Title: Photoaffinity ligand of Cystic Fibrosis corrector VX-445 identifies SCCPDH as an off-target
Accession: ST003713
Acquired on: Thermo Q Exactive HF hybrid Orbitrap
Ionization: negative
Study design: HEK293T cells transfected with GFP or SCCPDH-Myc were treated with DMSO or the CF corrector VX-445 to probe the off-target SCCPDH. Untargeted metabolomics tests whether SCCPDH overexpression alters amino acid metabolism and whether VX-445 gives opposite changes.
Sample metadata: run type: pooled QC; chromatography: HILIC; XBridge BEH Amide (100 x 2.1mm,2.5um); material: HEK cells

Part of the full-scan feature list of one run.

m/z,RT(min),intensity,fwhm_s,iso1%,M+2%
529.012,4.04,1.7e4,10,-,-
94.995,4.05,7.5e4,11,-,-
259.001,4.05,6.8e4,23,-,-
323.014,4.05,6.5e4,19,-,-
208.073,4.05,5.3e4,10,-,-
176.997,4.05,4.7e4,18,-,-
144.041,4.05,3.9e4,11,-,-
154.992,4.05,3.1e4,11,-,-
75.009,4.05,2.9e4,18,-,-
129.975,4.05,2.8e4,20,-,-
187.047,4.05,2.2e4,9,-,-
194.924,4.05,2.2e4,26,-,-
525.019,4.05,1.8e4,11,-,-
285.017,4.05,1.7e4,10,-,-
209.004,4.06,5.4e4,12,-,-
192.928,4.06,4.7e4,45,-,-
167.056,4.06,4.6e4,5,-,-
255.026,4.06,2.5e4,11,-,-
397.030,4.06,2.0e4,12,-,-
240.911,4.06,2.0e4,35,-,-
121.040,4.06,1.9e4,30,-,-
183.007,4.06,1.7e4,11,-,-
92.996,4.06,1.2e5,19,-,-
213.148,4.06,8.9e4,7,-,-
308.998,4.06,6.5e4,193,-,-
107.025,4.06,5.0e4,12,-,-
305.023,4.06,4.4e4,10,-,-
146.987,4.06,4.1e4,107,-,-
128.996,4.06,3.3e4,29,-,-
127.001,4.06,3.2e4,10,-,-
116.995,4.06,3.2e4,14,-,-
189.931,4.06,2.7e4,22,-,-
269.006,4.06,2.7e4,11,-,-
98.907,4.06,2.5e4,9,-,-
191.013,4.06,2.5e4,10,-,-
266.990,4.06,2.3e4,18,-,-
271.021,4.06,2.2e4,11,-,-
253.010,4.06,2.2e4,11,-,-
229.009,4.06,2.1e4,11,-,-
379.020,4.06,1.9e4,11,-,-
120.990,4.06,1.9e4,9,-,-
235.000,4.06,1.9e4,22,-,-
583.041,4.06,1.7e4,7,-,-
327.008,4.06,1.7e4,23,-,-
252.991,4.06,1.7e4,11,-,-
349.030,4.06,1.7e4,11,-,-
139.984,4.07,7.4e4,5,-,-
241.010,4.07,6.2e4,11,-,-
162.998,4.07,3.7e4,11,-,-
333.018,4.07,3.4e4,16,-,-
301.012,4.07,3.2e4,14,-,-
140.985,4.07,2.6e4,13,-,-
142.992,4.07,2.5e4,13,-,-
212.998,4.07,2.5e4,17,-,-
197.002,4.07,1.8e4,13,-,-
287.033,4.07,1.7e4,9,-,-
233.004,4.07,2.8e4,117,-,-
141.016,4.07,1.8e4,6,-,-
337.029,4.08,3.5e4,12,-,-
401.042,4.08,1.8e4,11,-,-
113.988,4.08,1.7e4,18,-,-
164.996,4.08,2.5e4,17,-,-
165.022,4.08,1.7e4,9,-,-
174.002,4.08,8.1e4,42,-,-
152.996,4.08,4.3e4,21,-,-
146.045,4.09,1.4e5,4,-,-
394.997,4.09,1.9e4,12,-,-
144.102,4.09,2.1e4,5,-,-
215.023,4.10,4.2e4,6,-,-
248.999,4.10,1.8e4,9,-,-
267.007,4.10,1.7e4,32,-,-
248.961,4.10,2.4e4,19,-,-
132.990,4.10,2.0e4,21,-,-
222.983,4.11,1.8e4,11,-,-
91.030,4.13,1.9e4,52,-,-
102.957,4.19,2.3e4,25,-,-
91.030,4.23,1.7e4,6,-,-
91.030,4.27,1.8e4,3,-,-
106.041,4.29,8.1e4,1,-,-
309.036,4.29,2.1e4,11,-,-
407.037,4.31,6.4e4,7,-,-
307.039,4.31,6.3e4,11,-,-
416.991,4.31,2.5e4,6,-,-
115.920,4.31,1.9e4,3,-,-
334.058,4.31,5.9e4,5,25,-
356.040,4.31,1.7e4,6,-,-
267.074,4.31,6.0e4,6,-,-
543.132,4.32,1.2e5,4,25,6
633.102,4.32,4.0e4,5,26,-
139.019,4.32,3.7e4,6,-,-
383.076,4.32,2.8e4,7,-,-
385.055,4.32,2.2e4,5,-,-
565.114,4.32,8.7e4,5,24,-
91.030,4.32,1.8e4,3,-,-
270.065,4.32,6.9e4,6,-,-
361.094,4.32,1.9e4,6,-,-
160.061,4.32,4.4e4,5,-,-
484.980,4.33,1.7e4,7,-,-
391.021,4.33,1.8e4,7,-,-
469.782,4.33,2.1e4,38,-,-
475.023,4.34,3.2e4,9,-,-
486.983,4.34,1.8e4,7,-,-
106.041,4.34,7.7e4,1,-,-
102.957,4.38,3.0e4,3,-,-
126.880,4.38,2.9e4,2,-,-
329.020,4.38,2.8e4,9,-,-
141.867,4.38,2.6e4,2,-,-
128.877,4.38,2.2e4,2,-,-
146.982,4.38,2.2e4,3,-,-
170.870,4.38,1.9e4,3,-,-
178.920,4.38,1.7e4,2,-,-
187.861,4.38,6.8e4,1,-,-
189.858,4.38,4.4e4,1,-,-
166.832,4.38,3.4e4,1,-,-
92.928,4.39,1.6e5,2,-,-
119.946,4.40,2.7e4,4,-,-
127.869,4.41,1.2e5,2,-,-
439.684,4.41,7.6e4,2,-,-
441.681,4.41,6.2e4,2,-,-
134.894,4.41,6.2e4,2,-,-
469.712,4.41,5.3e4,2,-,-
443.679,4.41,4.9e4,2,-,-
215.886,4.41,3.1e4,11,-,-
183.834,4.43,6.4e4,4,-,-
213.889,4.43,5.3e4,4,-,-
154.928,4.43,3.8e4,4,-,-
199.813,4.43,3.7e4,7,-,-
129.867,4.43,2.7e4,5,-,-
203.844,4.43,2.2e4,3,-,-
197.038,4.44,6.8e4,4,-,-
524.300,4.44,5.5e4,6,-,-
278.073,4.44,3.8e4,3,-,-
198.496,4.44,2.5e4,3,-,-
254.997,4.44,2.2e4,3,-,-
70.946,4.44,1.3e5,9,-,-
118.000,4.44,1.2e5,10,-,-
351.102,4.44,4.3e4,4,-,-
150.041,4.44,3.4e4,6,-,-
263.889,4.44,3.3e4,13,-,-
153.977,4.44,2.6e4,3,-,-
211.831,4.44,2.0e4,4,-,-
509.006,4.44,1.7e4,4,-,-
147.902,4.44,1.7e4,4,-,-
223.900,4.46,5.0e4,10,-,-
197.821,4.46,4.0e4,5,-,-
195.759,4.46,2.8e4,5,-,-
139.870,4.46,2.7e4,10,-,-
144.869,4.46,2.3e4,7,-,-
154.880,4.46,2.3e4,11,-,-
123.901,4.46,2.2e4,27,-,-
132.946,4.47,1.3e5,6,-,-
169.833,4.47,5.0e4,7,-,-
135.894,4.47,4.9e4,6,-,-
176.836,4.47,4.6e4,6,-,-
304.707,4.47,4.0e4,5,-,-
381.019,4.47,3.7e4,10,-,-
130.889,4.47,3.2e4,10,-,-
128.892,4.47,3.0e4,10,-,-
232.854,4.47,2.7e4,4,-,-
119.907,4.47,2.5e4,9,-,-
363.028,4.47,2.5e4,8,-,-
220.853,4.47,2.4e4,3,-,-
172.842,4.48,1.3e5,7,22,105
315.833,4.48,1.1e5,6,-,-
170.833,4.48,7.4e4,7,-,-
208.934,4.48,6.4e4,4,-,-
199.794,4.48,5.6e4,10,-,-
338.687,4.48,5.2e4,6,-,-
154.868,4.48,4.9e4,7,-,-
285.000,4.48,4.3e4,9,-,-
235.004,4.48,3.7e4,8,-,-
223.839,4.48,3.6e4,6,-,-
335.797,4.48,3.3e4,3,-,-
333.800,4.48,3.2e4,3,-,-
217.850,4.48,2.7e4,6,-,-
168.836,4.48,2.7e4,10,-,-
268.801,4.48,2.7e4,7,-,-
533.006,4.48,2.2e4,9,-,-
118.899,4.48,1.8e4,7,-,-
473.026,4.48,1.7e4,6,-,-
191.019,4.48,1.7e4,4,-,-
342.681,4.48,7.8e4,5,-,-
349.013,4.48,4.9e4,10,-,-
317.006,4.48,4.0e4,10,-,-
302.710,4.48,3.1e4,6,-,-
210.931,4.48,2.6e4,3,-,-
215.877,4.48,2.3e4,2,-,-
78.959,4.50,1.1e5,6,-,-
340.684,4.50,8.2e4,6,-,-
317.830,4.50,6.9e4,8,-,-
267.010,4.50,5.1e4,6,-,-
172.830,4.50,4.2e4,6,-,-
299.866,4.50,4.2e4,12,-,-
191.816,4.50,4.2e4,4,-,-
137.873,4.50,4.1e4,10,-,-
157.862,4.50,3.4e4,7,-,-
180.859,4.50,3.0e4,6,-,-
175.839,4.50,2.6e4,7,-,-
302.991,4.50,2.3e4,10,-,-
348.993,4.50,1.9e4,10,-,-
136.891,4.50,1.2e5,6,-,-
297.869,4.50,4.8e4,10,-,-
252.994,4.50,4.6e4,7,-,-
261.893,4.50,4.6e4,8,-,-
170.829,4.50,4.5e4,9,-,-
399.009,4.50,4.0e4,10,-,-
220.988,4.50,3.8e4,7,-,-
211.874,4.50,3.1e4,7,-,-
344.678,4.50,2.8e4,3,-,-
213.879,4.50,2.8e4,6,-,-
156.865,4.50,2.6e4,5,-,-
445.012,4.50,2.4e4,9,-,-
281.005,4.50,2.4e4,7,-,-
174.946,4.50,2.3e4,3,-,-
499.021,4.50,2.3e4,7,-,-
445.031,4.50,2.2e4,10,-,-
144.035,4.50,2.2e4,7,-,-
188.981,4.50,2.2e4,9,-,-
503.016,4.50,2.1e4,7,-,-
311.014,4.50,2.1e4,7,-,-
108.901,4.50,1.9e4,5,-,-
221.903,4.51,1.3e5,10,-,-
96.922,4.51,8.6e4,10,-,-
166.017,4.51,5.4e4,4,-,-
167.835,4.51,3.7e4,7,-,-
146.866,4.51,2.7e4,9,-,-
213.871,4.51,2.0e4,8,-,-
119.997,4.51,2.0e4,4,-,-
203.799,4.53,1.2e5,11,-,-
72.943,4.53,9.3e4,9,-,-
150.886,4.53,6.9e4,7,-,-
152.883,4.53,5.9e4,11,-,-
299.016,4.53,3.6e4,10,-,-
197.758,4.53,2.7e4,6,-,-
254.997,4.53,2.6e4,5,-,-
74.940,4.53,2.5e4,3,-,-
301.863,4.53,1.9e4,10,-,-
288.992,4.53,1.9e4,14,-,-
359.016,4.53,1.9e4,5,-,-
215.868,4.54,6.6e4,5,-,-
199.035,4.54,5.9e4,5,-,-
217.865,4.54,4.2e4,5,-,-
151.980,4.54,3.7e4,8,-,-
177.844,4.54,3.4e4,10,-,-
153.977,4.54,3.3e4,4,-,-
371.015,4.54,2.5e4,43,-,-
435.008,4.54,2.5e4,13,-,-
268.986,4.54,2.2e4,32,-,-
282.067,4.54,2.1e4,2,-,-
379.021,4.54,1.9e4,5,-,-
346.996,4.54,1.9e4,40,-,-
466.997,4.54,1.7e4,5,-,-
495.010,4.54,1.7e4,4,-,-
485.005,4.54,1.6e4,7,-,-
163.846,4.54,5.9e4,6,-,-
280.070,4.54,5.0e4,4,-,-
203.844,4.54,3.8e4,4,-,-
154.928,4.54,3.5e4,4,-,-
417.000,4.54,3.5e4,14,-,-
278.073,4.54,3.3e4,2,-,-
329.005,4.54,2.2e4,4,-,-
193.908,4.54,1.8e4,10,-,-
233.918,4.54,1.6e4,9,-,-
161.849,4.55,8.0e4,6,-,-
183.834,4.55,5.7e4,4,-,-
129.867,4.55,4.9e4,2,-,-
177.913,4.55,4.9e4,10,-,-
256.994,4.55,4.4e4,6,-,-
165.843,4.55,3.6e4,5,-,-
211.831,4.55,3.4e4,4,-,-
123.877,4.55,3.0e4,6,-,-
198.496,4.55,3.0e4,3,-,-
197.123,4.55,2.7e4,6,-,-
320.998,4.55,2.3e4,53,-,-
519.028,4.55,2.1e4,4,-,-
91.030,4.55,2.1e4,4,-,-
471.710,4.56,4.1e4,2,-,-
417.017,4.56,2.9e4,5,-,-
386.991,4.56,2.1e4,11,-,-
547.022,4.56,1.6e4,7,-,-
439.684,4.57,9.1e4,3,-,-
441.681,4.57,9.0e4,3,-,-
467.715,4.57,5.3e4,3,-,-
443.679,4.57,5.3e4,3,-,-
445.675,4.57,2.7e4,3,-,-
268.801,4.58,2.7e4,4,-,-
319.827,4.59,2.5e4,2,-,-
597.305,4.59,1.7e4,4,-,-
315.833,4.60,9.5e4,3,-,-
317.830,4.60,6.7e4,3,-,-
213.880,4.60,1.8e4,3,-,-
141.867,4.60,2.2e4,3,-,-
187.861,4.61,7.4e4,3,-,-
189.857,4.61,3.7e4,3,-,-
170.870,4.61,2.6e4,7,-,-
104.953,4.61,1.7e4,9,-,-
143.865,4.61,1.7e4,2,-,-
119.946,4.61,3.2e4,11,-,-
146.982,4.61,2.7e4,7,-,-
128.877,4.61,2.2e4,7,-,-
126.880,4.62,3.3e4,5,-,-
91.030,4.63,2.2e4,3,-,-
172.830,4.63,1.8e4,4,-,-
136.862,4.63,7.6e4,14,-,-
180.899,4.63,2.0e4,11,-,-
102.957,4.65,4.5e4,15,-,-
225.000,4.66,1.8e4,24,-,-
316.948,4.67,1.9e4,13,-,-
394.891,4.68,1.8e4,11,-,-
152.002,4.69,1.8e4,6,-,-
106.041,4.69,5.8e4,1,-,-
157.011,4.69,4.3e4,15,-,-
174.001,4.69,2.3e4,14,-,-
292.987,4.69,1.6e4,39,-,-
396.892,4.70,1.6e4,11,-,-
189.931,4.70,1.7e4,17,-,-
194.924,4.70,1.9e4,15,-,-
326.904,4.71,1.8e4,13,-,-
328.904,4.71,2.1e4,13,-,-
146.923,4.72,3.2e4,21,-,-
599.322,4.73,1.0e5,5,30,-
189.059,4.74,2.2e4,5,-,-
210.038,4.75,2.5e4,5,-,-
128.035,4.75,2.5e4,7,-,-
278.026,4.76,2.5e4,6,-,-
115.003,4.77,5.6e4,5,-,-
597.306,4.77,2.0e4,5,-,-
182.991,4.77,1.9e4,4,-,-
271.062,4.79,3.7e4,5,-,-
248.961,4.79,2.3e4,14,-,-
342.076,4.84,3.9e4,6,-,-
207.104,4.86,5.3e4,5,-,-
305.023,4.86,2.7e4,19,-,-
116.050,4.86,2.3e4,5,-,-
385.011,4.86,2.1e4,52,-,-
305.003,4.86,2.0e4,49,-,-
247.000,4.86,2.0e4,52,-,-
106.041,4.86,7.3e4,1,-,-
203.082,4.86,1.1e5,5,14,-
271.070,4.86,2.5e4,6,-,-
264.060,4.86,2.3e4,5,-,-
206.988,4.86,2.0e4,48,-,-
571.290,4.86,1.8e4,5,-,-
205.009,4.86,1.7e4,28,-,-
274.089,4.87,1.2e5,5,15,-
435.192,4.87,3.1e4,4,33,-
473.005,4.87,2.3e4,25,-,-
230.988,4.87,1.7e4,48,-,-
300.992,4.87,2.3e4,53,-,-
335.014,4.87,2.0e4,51,-,-
397.030,4.87,1.8e4,11,-,-
523.002,4.87,1.7e4,8,-,-
197.002,4.87,1.7e4,8,-,-
393.035,4.87,1.7e4,4,-,-
188.997,4.88,2.6e4,52,-,-
337.029,4.88,2.4e4,15,-,-
223.020,4.88,2.0e4,16,-,-
182.987,4.88,1.8e4,38,-,-
501.037,4.88,1.7e4,15,-,-
304.987,4.88,1.7e4,47,-,-
165.074,4.88,5.5e4,5,-,-
146.987,4.88,2.9e4,47,-,-
271.001,4.88,1.8e4,49,-,-
232.059,4.88,6.4e4,6,-,-
209.004,4.88,3.4e4,48,-,-
353.005,4.88,2.4e4,36,-,-
469.030,4.88,2.2e4,18,-,-
267.010,4.88,2.1e4,7,-,-
147.044,4.88,2.1e4,5,-,-
395.014,4.88,1.9e4,40,-,-
447.009,4.88,1.9e4,28,-,-
176.997,4.88,3.3e4,46,-,-
233.004,4.88,2.3e4,54,-,-
172.957,4.88,2.2e4,5,-,-
451.039,4.88,1.8e4,16,-,-
254.990,4.88,1.8e4,26,-,-
381.000,4.88,1.7e4,49,-,-
367.020,4.88,1.6e4,18,-,-
273.017,4.89,3.5e4,35,-,-
289.012,4.89,2.2e4,54,-,-
162.998,4.89,2.0e4,33,-,-
440.999,4.89,2.0e4,54,-,-
403.002,4.89,1.9e4,41,-,-
365.024,4.89,1.8e4,28,-,-
363.009,4.89,1.7e4,50,-,-
187.941,4.89,6.4e4,7,-,-
192.988,4.89,2.2e4,44,-,-
116.995,4.89,2.2e4,48,-,-
154.992,4.89,1.9e4,31,-,-
429.018,4.89,1.7e4,14,-,-
116.928,4.90,1.3e5,46,-,-
154.088,4.90,4.8e4,5,-,-
465.018,4.90,2.8e4,43,-,-
286.997,4.90,2.6e4,34,-,-
232.931,4.90,2.6e4,6,-,-
419.032,4.90,2.0e4,16,-,-
355.002,4.90,2.0e4,20,-,-
515.015,4.90,1.9e4,33,-,-
127.001,4.90,1.8e4,16,-,-
186.998,4.90,1.8e4,49,-,-
